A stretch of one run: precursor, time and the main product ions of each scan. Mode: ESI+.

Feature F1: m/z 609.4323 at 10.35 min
mass/charge;intensity
158.9688;2
226.9591;1
265.9706;3
283.2729;2
590.0827;21
590.4202;17
590.7535;10
591.0945;3
606.4690;2
609.4324;100

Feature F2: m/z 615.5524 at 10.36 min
mass/charge;intensity
216.9287;5
226.9584;7
333.2906;6
590.0840;82
590.4208;100
590.7548;55
591.0886;16
591.7558;5
613.4307;5
615.5511;68

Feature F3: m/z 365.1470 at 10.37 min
mass/charge;intensity
90.9793;61
105.0361;3
158.9702;36
226.9588;19
243.1063;7
349.2156;4
365.1469;100

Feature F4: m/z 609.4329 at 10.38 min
mass/charge;intensity
129.9921;1
505.3510;1
590.0840;3
590.4164;3
590.7524;1
606.4654;1
609.4316;100

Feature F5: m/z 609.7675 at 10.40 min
mass/charge;intensity
117.0946;1
409.2817;1
447.3099;1
563.3944;1
590.0874;1
590.4189;1
590.7603;1
609.7668;100

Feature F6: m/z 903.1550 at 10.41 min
mass/charge;intensity
226.9575;2
447.3086;1
505.3482;1
563.3995;1
745.1931;1
873.6307;4
874.1345;3
874.6298;2
901.6494;4
903.1550;100

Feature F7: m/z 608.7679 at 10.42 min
mass/charge;intensity
117.0946;9
380.2590;7
389.2614;14
438.3005;9
447.3085;13
467.3219;9
505.3514;9
563.3989;8
590.0892;7
608.7604;100

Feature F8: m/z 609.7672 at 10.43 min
mass/charge;intensity
389.2632;1
447.3082;1
505.3535;1
609.7671;100

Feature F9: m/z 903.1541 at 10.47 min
mass/charge;intensity
186.1301;1
447.3065;1
505.3539;1
563.3930;1
621.4389;1
679.4813;1
901.6442;3
903.1558;100

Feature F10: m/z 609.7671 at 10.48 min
mass/charge;intensity
447.3069;1
609.7664;100

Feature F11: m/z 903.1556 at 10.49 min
mass/charge;intensity
563.3939;1
621.4374;1
679.4818;1
737.5224;1
901.6447;2
903.1550;100

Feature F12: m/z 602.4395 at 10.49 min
mass/charge;intensity
351.2347;50
380.2596;54
389.2622;76
409.2799;80
438.3012;60
447.3046;88
467.3265;63
599.4172;76
599.7501;100
600.0861;70

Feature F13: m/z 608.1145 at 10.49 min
mass/charge;intensity
117.0940;40
313.2080;46
380.2573;59
389.2621;88
409.2797;61
438.3029;43
447.3053;100
467.3235;48
505.3486;65
563.3912;89

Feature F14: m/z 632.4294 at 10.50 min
mass/charge;intensity
90.9793;3
158.9683;7
226.9577;17
608.7642;3
609.4321;95
609.7672;100
610.1008;57
610.4354;28
610.7717;9
629.1188;3

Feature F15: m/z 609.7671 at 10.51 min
mass/charge;intensity
447.3061;1
609.7668;100

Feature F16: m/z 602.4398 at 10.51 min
mass/charge;intensity
380.2565;85
389.2649;85
409.2793;91
438.3009;77
447.3071;100
467.3238;67
505.3504;52
599.4145;85
599.7495;89
600.0850;58

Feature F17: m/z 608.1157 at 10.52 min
mass/charge;intensity
265.9700;40
331.2195;49
380.2579;55
389.2639;97
409.2812;55
438.3035;59
447.3057;100
467.3228;43
505.3513;94
563.3958;78

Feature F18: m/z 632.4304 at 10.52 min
mass/charge;intensity
158.9686;7
226.9586;17
609.4323;98
609.7665;100
610.1019;65
610.4355;27
610.7680;10
628.7767;4
629.1173;10
629.4508;9

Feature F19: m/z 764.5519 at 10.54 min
mass/charge;intensity
216.9281;3
226.9575;8
744.8700;75
745.2042;100
745.5375;56
745.8719;23
746.2109;11
746.5400;3
762.5457;3
764.5499;72

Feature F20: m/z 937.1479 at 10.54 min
mass/charge;intensity
226.9559;3
902.5012;2
902.6534;99
903.1551;100
903.6568;49
904.1595;21
904.6544;8
905.1658;2

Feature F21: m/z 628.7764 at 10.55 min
mass/charge;intensity
158.9690;2
226.9572;4
317.1814;6
609.4321;100
609.7043;4
609.7676;79
610.1005;42
610.4347;13
625.5186;2
628.7800;42

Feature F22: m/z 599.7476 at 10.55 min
mass/charge;intensity
380.2589;74
389.2609;69
409.2773;68
438.3025;92
438.8055;46
447.3054;100
467.3212;54
496.3464;55
505.3501;45
599.7526;51

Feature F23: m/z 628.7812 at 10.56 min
mass/charge;intensity
158.9673;3
226.9591;4
317.1807;9
609.4338;100
609.7665;81
610.1023;41
610.4330;17
625.4547;3
625.5120;2
628.7813;73

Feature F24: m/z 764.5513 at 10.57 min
mass/charge;intensity
216.9285;3
226.9570;8
727.5361;2
744.8699;67
745.2050;74
745.5388;40
745.8711;19
746.2057;7
746.5419;3
764.5516;100

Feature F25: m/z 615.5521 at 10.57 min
mass/charge;intensity
216.9275;4
226.9560;5
305.2524;2
333.2860;8
612.4284;3
613.4380;5
615.5507;100

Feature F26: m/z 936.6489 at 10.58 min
mass/charge;intensity
158.9683;2
226.9593;2
902.6548;100
903.1556;85
903.6560;63
904.1597;29
904.6591;7
932.6807;11
933.1801;7
933.6804;3

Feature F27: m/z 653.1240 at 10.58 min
mass/charge;intensity
226.9588;9
337.1146;100
338.1173;19
609.4328;10
609.7674;14
610.1039;10
628.7807;19
629.1161;20
651.4657;8
653.1245;45

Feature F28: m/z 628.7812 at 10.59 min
mass/charge;intensity
158.9704;2
226.9592;2
317.1793;4
609.4310;28
609.7666;26
610.1002;11
610.4396;4
625.4541;1
625.5212;1
628.7807;100

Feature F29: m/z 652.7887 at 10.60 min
mass/charge;intensity
226.9591;10
337.1143;100
338.1184;19
609.4307;10
609.7665;15
610.1025;7
628.7814;39
629.1133;43
629.4474;21
652.7911;47

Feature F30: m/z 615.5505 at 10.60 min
mass/charge;intensity
90.9795;8
216.9298;8
226.9580;8
305.2566;4
333.2877;14
612.9349;3
613.9330;4
615.5504;100

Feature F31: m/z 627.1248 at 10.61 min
mass/charge;intensity
158.9684;39
216.9284;35
226.9576;89
317.1826;19
447.3045;18
609.4310;100
609.7699;56
610.1064;26
621.4398;21
624.0535;38

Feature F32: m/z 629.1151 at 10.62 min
mass/charge;intensity
158.9681;1
226.9593;1
317.1819;1
447.3014;1
609.4318;7
609.7676;6
610.1033;3
610.4363;1
621.4369;1
629.1144;100

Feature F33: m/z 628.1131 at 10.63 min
mass/charge;intensity
158.9691;9
216.9281;7
218.9250;5
226.9588;14
447.3057;8
496.3484;6
609.4301;34
609.7665;37
610.1055;12
628.1085;100

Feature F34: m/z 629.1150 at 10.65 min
mass/charge;intensity
447.3079;1
609.4334;1
609.7646;1
610.1006;1
621.4346;1
629.1143;100

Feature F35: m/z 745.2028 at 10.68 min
mass/charge;intensity
226.9575;1
265.9706;1
380.2545;1
467.3200;1
467.8210;1
496.3478;1
505.3546;1
699.5128;1
743.5152;1
745.2037;100

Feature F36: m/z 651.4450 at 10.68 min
mass/charge;intensity
226.9559;3
337.1141;19
338.1193;6
628.1066;3
628.4411;4
628.7804;87
629.1140;100
629.4485;60
629.7830;24
630.1170;10

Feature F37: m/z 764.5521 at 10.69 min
mass/charge;intensity
226.9580;4
438.2997;1
467.3270;1
744.8698;11
745.2031;12
745.5395;8
745.8691;3
746.2083;1
762.5182;1
764.5512;100

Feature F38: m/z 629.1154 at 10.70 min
mass/charge;intensity
505.3506;1
629.1154;100

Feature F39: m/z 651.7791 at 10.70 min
mass/charge;intensity
226.9585;2
337.1148;23
338.1182;3
628.1081;3
628.4477;3
628.7802;91
629.1151;100
629.4502;66
629.7837;30
630.1209;10

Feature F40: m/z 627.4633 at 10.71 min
mass/charge;intensity
226.9586;49
389.2636;79
409.2788;49
438.3032;60
447.3058;100
467.3239;50
496.3448;44
505.3482;64
563.3927;69
621.4338;83

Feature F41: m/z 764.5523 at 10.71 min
mass/charge;intensity
216.9302;1
226.9581;3
409.2817;1
467.3250;1
554.3901;1
744.8703;8
745.2028;7
745.5422;4
745.8748;2
764.5530;100

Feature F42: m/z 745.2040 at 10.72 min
mass/charge;intensity
158.9689;1
226.9578;3
265.9707;2
380.2610;1
628.7800;1
629.1154;1
699.5044;1
729.5101;1
743.5433;1
745.2040;100

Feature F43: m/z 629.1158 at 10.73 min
mass/charge;intensity
628.1098;2
628.4434;2
628.5723;1
628.7808;91
628.9631;1
629.1153;100
629.4500;63

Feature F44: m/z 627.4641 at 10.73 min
mass/charge;intensity
226.9585;50
389.2627;75
409.2810;55
438.3016;62
447.3076;94
467.3229;48
496.3427;47
505.3489;72
563.3943;76
621.4391;100

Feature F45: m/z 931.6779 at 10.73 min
mass/charge;intensity
117.0932;1
175.1396;1
186.1299;1
226.9592;1
447.3060;1
505.3542;1
563.3967;1
737.5237;1
795.5699;1
931.6766;100

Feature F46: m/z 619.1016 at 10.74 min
mass/charge;intensity
117.0945;50
380.2564;76
389.2644;74
409.2798;86
438.3024;91
447.3082;78
467.3248;62
496.3479;60
540.0230;73
619.0977;100

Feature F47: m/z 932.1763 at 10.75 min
mass/charge;intensity
226.9578;1
447.3048;1
563.3982;1
679.4789;1
737.5226;1
795.5696;1
930.6683;1
932.1777;100

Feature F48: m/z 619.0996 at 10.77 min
mass/charge;intensity
117.0939;56
380.2575;70
389.2623;84
409.2802;100
438.3020;94
447.3058;87
467.3231;93
496.3461;53
540.0220;83
619.1006;71

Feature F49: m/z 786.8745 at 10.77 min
mass/charge;intensity
226.9576;11
745.2069;3
764.2166;72
764.5529;100
764.8863;76
765.2213;41
765.5535;15
765.8830;6
783.5555;3
784.8881;4

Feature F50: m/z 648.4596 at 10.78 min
mass/charge;intensity
337.1153;17
338.1179;2
628.7820;100
629.1160;87
629.4507;47
629.7837;18
630.1198;5
648.4633;11

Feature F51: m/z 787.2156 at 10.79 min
mass/charge;intensity
226.9580;6
744.8752;3
764.2194;84
764.5530;100
764.8862;69
765.2236;36
765.5530;16
765.8834;6
785.2246;3
785.5546;4

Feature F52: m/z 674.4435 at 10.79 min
mass/charge;intensity
226.9604;18
365.1483;32
628.7800;76
629.1179;100
629.4504;47
629.7833;34
648.4687;13
672.1360;81
672.4730;87
672.8052;51

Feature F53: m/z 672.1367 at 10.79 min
mass/charge;intensity
226.9576;11
265.9697;9
628.7826;100
629.1166;79
629.4502;49
629.7835;19
630.1177;10
648.1279;22
648.4679;17
672.1359;68

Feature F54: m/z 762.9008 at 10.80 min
mass/charge;intensity
216.9300;77
226.9580;100
438.3033;46
467.3247;41
496.3451;54
525.3678;47
554.3854;38
744.8718;68
745.2086;51
745.5396;45

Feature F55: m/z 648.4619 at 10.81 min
mass/charge;intensity
226.9590;2
337.1152;21
338.1159;3
628.7805;100
629.1153;92
629.4502;46
629.7861;19
630.1183;5
648.4626;44

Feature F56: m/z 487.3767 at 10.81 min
mass/charge;intensity
80.9486;2
90.9786;5
129.9905;2
158.9687;9
216.9293;11
226.9573;4
485.3621;4
487.3756;100

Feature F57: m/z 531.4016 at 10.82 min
mass/charge;intensity
90.9796;9
158.9690;7
226.9585;10
529.3793;4
531.4019;100

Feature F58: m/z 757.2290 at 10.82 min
mass/charge;intensity
226.9577;89
380.2593;47
409.2809;73
438.3021;70
467.3210;65
496.3470;100
496.8533;48
525.3705;72
583.4080;46
755.5322;58

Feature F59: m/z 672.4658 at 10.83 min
mass/charge;intensity
226.9577;24
265.9709;19
628.7797;79
629.1146;64
629.4516;38
629.7864;23
648.1292;65
648.4617;78
648.7991;41
672.4738;100

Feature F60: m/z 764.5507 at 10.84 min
mass/charge;intensity
226.9574;1
409.2805;1
438.3022;1
467.3212;1
496.3459;1
737.5269;1
744.8738;1
745.2015;1
745.5411;1
764.5524;100

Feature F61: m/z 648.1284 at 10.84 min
mass/charge;intensity
158.9685;1
226.9599;2
337.1151;17
338.1169;2
628.7812;45
629.1155;41
629.4491;24
629.7835;9
630.1191;2
648.1284;100

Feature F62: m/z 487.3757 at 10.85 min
mass/charge;intensity
80.9493;6
90.9784;7
158.9678;13
197.9870;2
216.9291;5
217.0880;3
226.9557;9
485.3585;5
487.3751;100

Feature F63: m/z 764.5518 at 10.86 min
mass/charge;intensity
226.9572;1
409.2791;1
409.7847;1
438.3029;1
467.3214;1
496.3455;1
525.3686;1
745.2082;1
745.5371;1
764.5521;100

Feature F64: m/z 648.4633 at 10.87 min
mass/charge;intensity
226.9590;1
337.1146;8
338.1198;1
389.2640;1
628.7802;14
629.1161;14
629.4508;8
629.7839;3
630.1195;1
648.4636;100

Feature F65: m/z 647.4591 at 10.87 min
mass/charge;intensity
226.9611;6
337.1144;46
447.3075;7
505.3539;5
621.4410;6
628.7823;100
629.1150;94
629.4481;39
629.7841;10
647.4573;92

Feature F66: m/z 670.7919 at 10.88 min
mass/charge;intensity
226.9581;8
265.9708;7
628.7806;10
629.1182;13
629.4465;6
648.1284;92
648.4631;100
648.7986;65
649.1324;30
649.4675;11

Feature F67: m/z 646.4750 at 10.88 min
mass/charge;intensity
337.1158;41
389.2611;22
409.2805;19
447.3057;18
467.3208;15
563.3980;12
621.4397;16
628.7801;100
629.1152;69
629.4573;14

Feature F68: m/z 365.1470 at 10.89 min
mass/charge;intensity
90.9791;71
105.0370;3
158.9685;55
161.0244;4
226.9574;12
243.1040;5
365.1471;100

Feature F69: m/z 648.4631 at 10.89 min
mass/charge;intensity
337.1147;3
409.2805;1
628.7821;4
629.1152;4
629.4500;2
629.7831;1
648.4631;100

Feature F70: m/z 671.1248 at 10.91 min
mass/charge;intensity
226.9581;6
265.9695;4
629.1190;4
647.4575;7
647.7899;5
648.1289;94
648.4638;100
648.7991;66
649.1325;32
649.4655;9

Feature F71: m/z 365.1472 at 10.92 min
mass/charge;intensity
90.9792;79
105.0357;5
158.9685;63
161.0265;3
226.9581;26
243.1062;6
363.2204;3
365.1477;100

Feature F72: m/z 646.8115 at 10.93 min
mass/charge;intensity
337.1151;100
380.2595;32
389.2633;35
409.2789;41
438.3010;34
447.3049;45
496.3434;31
505.3493;33
621.4341;45
628.7812;45

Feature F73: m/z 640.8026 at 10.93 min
mass/charge;intensity
389.2641;20
409.2764;18
438.3030;23
447.3058;25
467.3251;22
496.3471;17
638.1133;97
638.4482;100
638.7811;52
639.1158;27

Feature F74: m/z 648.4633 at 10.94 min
mass/charge;intensity
337.1150;1
648.4633;100

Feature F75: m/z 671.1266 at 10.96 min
mass/charge;intensity
226.9580;2
647.4567;2
648.1295;86
648.4636;100
648.7979;67
649.1329;32
649.4658;9
649.8035;3

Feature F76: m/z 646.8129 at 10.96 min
mass/charge;intensity
337.1163;97
380.2578;50
389.2624;61
409.2794;71
438.3048;64
447.3065;100
467.3261;59
505.3478;70
563.3951;63
621.4374;60

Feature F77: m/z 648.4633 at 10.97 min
mass/charge;intensity
337.1151;1
648.4630;100

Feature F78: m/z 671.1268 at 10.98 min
mass/charge;intensity
648.1285;89
648.4631;100
648.7969;69
649.1331;31
649.4658;10
649.8010;3

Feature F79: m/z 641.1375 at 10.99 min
mass/charge;intensity
380.2570;60
389.2629;64
409.2797;83
438.3007;73
447.3076;78
467.3239;70
496.3464;54
638.1119;97
638.4469;100
638.7813;53

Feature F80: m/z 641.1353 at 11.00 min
mass/charge;intensity
380.2570;61
389.2645;50
409.2811;100
438.3020;87
447.3062;74
467.3234;76
467.8254;47
496.3480;59
638.1115;69
638.4498;80

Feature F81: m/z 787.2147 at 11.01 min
mass/charge;intensity
226.9592;5
764.2168;90
764.5518;100
764.8858;69
765.2219;34
765.5521;13
783.5671;5
783.9008;7
784.2315;6
785.5815;6

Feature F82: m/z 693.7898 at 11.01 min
mass/charge;intensity
216.9278;12
226.9580;21
648.1287;100
648.4641;96
648.7979;60
649.1318;37
649.4669;14
691.4862;28
691.8168;37
692.1526;25

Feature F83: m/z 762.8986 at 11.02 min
mass/charge;intensity
216.9289;49
226.9579;100
409.2818;46
438.3006;61
467.3196;53
467.8264;35
496.3459;56
525.3651;40
648.1329;36
648.4684;36

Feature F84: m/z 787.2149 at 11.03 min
mass/charge;intensity
764.2173;87
764.5522;100
764.8869;71
765.2205;40
765.5544;18
765.8852;5
783.5677;6
783.8977;7
784.2349;6
785.5784;8

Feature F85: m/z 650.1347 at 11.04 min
mass/charge;intensity
648.1281;93
648.4626;100

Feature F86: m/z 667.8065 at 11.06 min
mass/charge;intensity
226.9585;3
648.1290;100
648.4636;90
648.7969;49
649.1328;20
649.4667;6
667.8110;16

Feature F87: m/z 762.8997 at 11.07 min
mass/charge;intensity
216.9304;48
226.9571;100
380.2574;43
409.2804;46
438.2995;69
467.3224;83
496.3511;60
525.3661;57
563.3952;43
760.5457;43

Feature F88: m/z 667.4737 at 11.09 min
mass/charge;intensity
226.9598;3
648.1281;100
648.4628;90
648.7978;51
649.1323;19
649.4662;4
664.4857;2
667.4770;53

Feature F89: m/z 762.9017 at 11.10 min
mass/charge;intensity
216.9268;29
226.9570;100
409.2788;28
438.3001;44
447.3063;28
467.3214;48
496.3466;42
525.3675;37
648.1315;36
760.5406;30

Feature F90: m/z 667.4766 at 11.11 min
mass/charge;intensity
158.9684;2
226.9590;4
648.1288;92
648.4633;86
648.7975;49
649.1326;18
649.4642;5
664.4897;3
665.4870;2
667.4767;100

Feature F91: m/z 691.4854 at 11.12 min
mass/charge;intensity
226.9576;20
648.1288;58
648.4621;57
648.7960;34
649.1311;15
667.4766;100
667.8104;95
668.1459;56
668.4800;20
691.4850;41

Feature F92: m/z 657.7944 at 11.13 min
mass/charge;intensity
158.9678;4
216.9295;6
226.9600;6
389.2661;5
409.2820;4
409.7805;4
467.3205;5
554.3862;4
642.1288;5
657.7914;100

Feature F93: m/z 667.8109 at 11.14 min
mass/charge;intensity
158.9692;1
226.9588;2
438.3029;1
648.1291;32
648.4639;29
648.7983;15
649.1311;6
649.4652;2
664.4802;1
667.8118;100

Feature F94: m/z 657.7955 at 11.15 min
mass/charge;intensity
226.9579;5
317.1804;6
389.2604;7
409.2830;7
438.3009;11
447.3046;9
467.3250;7
467.8236;5
496.3445;6
657.7952;100

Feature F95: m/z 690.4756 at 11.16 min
mass/charge;intensity
226.9580;10
648.1282;13
648.4647;11
648.7980;7
667.1395;9
667.4781;89
667.8126;100
668.1477;66
668.4829;29
668.8151;11

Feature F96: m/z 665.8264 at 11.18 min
mass/charge;intensity
226.9582;32
389.2617;14
438.3030;16
447.3056;17
467.3239;15
505.3463;13
648.1278;100
648.4651;74
648.8002;22
663.4857;81

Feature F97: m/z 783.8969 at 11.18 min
mass/charge;intensity
226.9586;6
764.2168;87
764.5527;100
764.8871;61
765.2223;28
765.5560;13
765.8941;4
783.8989;49

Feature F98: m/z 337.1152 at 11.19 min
mass/charge;intensity
267.1681;4
335.1931;11
337.1147;100

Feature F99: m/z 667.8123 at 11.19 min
mass/charge;intensity
648.1271;3
648.4639;2
648.7985;1
649.1313;1
667.8119;100

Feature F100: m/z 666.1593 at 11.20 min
mass/charge;intensity
226.9591;46
438.3031;28
447.3077;32
496.3446;32
621.4399;36
648.1328;100
648.4656;88
648.8000;39
663.4852;96
664.4890;47

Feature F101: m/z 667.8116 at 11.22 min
mass/charge;intensity
648.1270;1
648.4600;1
648.7967;1
667.8113;100

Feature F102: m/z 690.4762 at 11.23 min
mass/charge;intensity
226.9576;3
667.1335;2
667.4768;93
667.8115;100
668.1458;66
668.4806;35
668.8155;13
669.1524;3

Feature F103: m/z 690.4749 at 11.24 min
mass/charge;intensity
226.9583;3
667.4777;94
667.8119;100
668.1468;63
668.4794;32
668.8151;11
669.1469;3

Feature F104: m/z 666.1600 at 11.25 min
mass/charge;intensity
226.9581;53
389.2642;51
409.2794;52
438.3031;51
447.3065;68
467.3239;40
496.3477;43
505.3522;54
563.3938;43
663.4817;100

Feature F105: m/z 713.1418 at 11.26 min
mass/charge;intensity
667.4775;97
667.8123;100
668.1448;58
668.4792;33
668.8186;12
709.7610;9
710.0122;14
710.8333;28
711.1660;29
711.5027;19

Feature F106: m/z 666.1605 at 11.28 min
mass/charge;intensity
389.2609;48
438.3013;48
447.3059;76
467.3250;50
496.3463;41
505.3468;45
563.3915;42
621.4392;53
663.4855;100
664.4885;44

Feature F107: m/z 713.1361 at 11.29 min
mass/charge;intensity
667.4769;94
667.8112;100
668.1465;58
668.4810;27
668.8145;14
709.7614;7
710.0117;9
710.8371;19
711.1688;28
711.5027;19

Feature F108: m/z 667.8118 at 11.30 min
mass/charge;intensity
667.1429;1
667.4772;90
667.8118;100
668.1465;67

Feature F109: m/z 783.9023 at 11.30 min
mass/charge;intensity
226.9580;4
667.4767;5
667.8145;4
668.1436;3
764.2170;34
764.5511;37
764.8889;29
765.2227;9
765.5507;4
783.8991;100

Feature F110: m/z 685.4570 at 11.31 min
mass/charge;intensity
667.4775;100
667.8122;86
668.1459;39
668.4810;10
685.4573;54

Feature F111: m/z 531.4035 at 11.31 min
mass/charge;intensity
90.9795;8
129.9930;3
158.9664;9
226.9565;6
529.3240;4
529.3939;5
531.4036;100

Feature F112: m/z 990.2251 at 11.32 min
mass/charge;intensity
158.9704;3
226.9595;6
294.9510;1
362.9417;2
430.9264;2
447.9200;3
692.8289;1
990.2218;100

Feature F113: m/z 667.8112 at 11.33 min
mass/charge;intensity
667.1415;1
667.4769;88
667.8114;100
668.1461;67

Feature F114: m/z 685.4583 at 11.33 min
mass/charge;intensity
667.4774;100
667.8124;86
668.1462;36
668.4798;9
685.4572;95

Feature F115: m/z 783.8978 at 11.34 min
mass/charge;intensity
226.9572;4
667.4761;3
667.8117;3
668.1510;2
764.2164;21
764.5547;27
764.8859;16
765.2158;7
765.5505;3
783.9003;100

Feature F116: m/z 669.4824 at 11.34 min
mass/charge;intensity
667.4764;89
667.8111;100

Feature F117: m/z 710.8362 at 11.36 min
mass/charge;intensity
667.4772;99
667.8109;100
668.1467;59
668.4788;27
668.8177;11
686.8198;19
687.1609;16
687.4903;10
707.5116;12
710.8313;27

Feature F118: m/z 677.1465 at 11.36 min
mass/charge;intensity
158.9691;17
226.9574;32
265.9720;29
337.1155;45
365.1461;86
366.1510;18
495.2822;13
551.3488;27
607.4069;16
677.1415;100

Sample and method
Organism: Homo sapiens
MS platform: impact
Preparation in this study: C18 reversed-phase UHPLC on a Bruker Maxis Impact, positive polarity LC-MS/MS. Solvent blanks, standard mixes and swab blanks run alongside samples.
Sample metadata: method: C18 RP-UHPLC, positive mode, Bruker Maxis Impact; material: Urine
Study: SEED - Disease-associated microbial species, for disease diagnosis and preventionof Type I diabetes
